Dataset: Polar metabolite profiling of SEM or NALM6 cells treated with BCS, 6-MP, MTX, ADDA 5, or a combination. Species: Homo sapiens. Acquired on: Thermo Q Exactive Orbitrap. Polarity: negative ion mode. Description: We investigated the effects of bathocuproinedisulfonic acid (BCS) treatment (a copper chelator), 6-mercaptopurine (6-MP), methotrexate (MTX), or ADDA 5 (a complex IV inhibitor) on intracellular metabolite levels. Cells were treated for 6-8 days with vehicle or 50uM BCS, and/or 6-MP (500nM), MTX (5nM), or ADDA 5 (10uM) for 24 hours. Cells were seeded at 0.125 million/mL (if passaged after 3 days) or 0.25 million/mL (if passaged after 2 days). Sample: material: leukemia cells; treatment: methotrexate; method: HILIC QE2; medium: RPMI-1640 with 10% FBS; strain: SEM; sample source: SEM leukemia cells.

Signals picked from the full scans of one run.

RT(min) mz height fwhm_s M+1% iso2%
7.79 232.974 2.4e5 3 - -
7.79 251.066 2.4e5 8 - -
7.79 168.985 2.3e5 19 - -
7.79 689.028 2.2e5 6 - -
7.79 410.960 2.1e5 6 - -
7.79 575.107 2.0e5 13 - -
7.81 192.052 9.5e5 12 - -
7.81 200.105 7.6e5 6 - -
7.84 257.031 2.1e6 6 - -
7.84 294.083 6.7e5 8 - -
7.84 283.265 4.9e5 6 - -
7.84 229.036 4.5e5 3 - -
7.84 245.039 4.5e5 6 - -
7.84 428.078 4.1e5 6 - -
7.84 390.037 4.0e5 9 - -
7.84 505.065 3.7e5 14 - -
7.84 486.111 2.3e5 14 - -
7.84 232.056 2.2e5 9 - -
7.84 405.048 2.1e5 19 - -
7.84 316.068 2.1e5 10 - -
7.86 350.976 6.3e5 3 - -
7.93 485.127 3.0e5 9 - -
7.93 504.082 2.7e5 15 - -
7.94 272.089 2.1e6 9 11 -
7.94 94.981 2.0e6 19 - -
7.94 391.033 1.5e6 6 - -
7.94 390.049 1.2e6 6 14 -
7.94 259.046 1.0e6 9 13 -
7.94 409.044 9.2e5 6 16 -
7.94 86.025 9.1e5 13 - -
7.94 234.063 7.5e5 6 - -
7.94 305.052 7.2e5 6 - -
7.94 406.044 7.2e5 6 - -
7.94 262.057 7.0e5 6 - -
7.94 377.073 4.5e5 8 - -
7.94 382.063 4.4e5 8 21 -
7.94 431.078 4.0e5 6 - -
7.94 274.057 3.5e5 15 - -
7.94 422.004 2.7e5 15 - -
7.94 380.986 2.6e5 15 - -
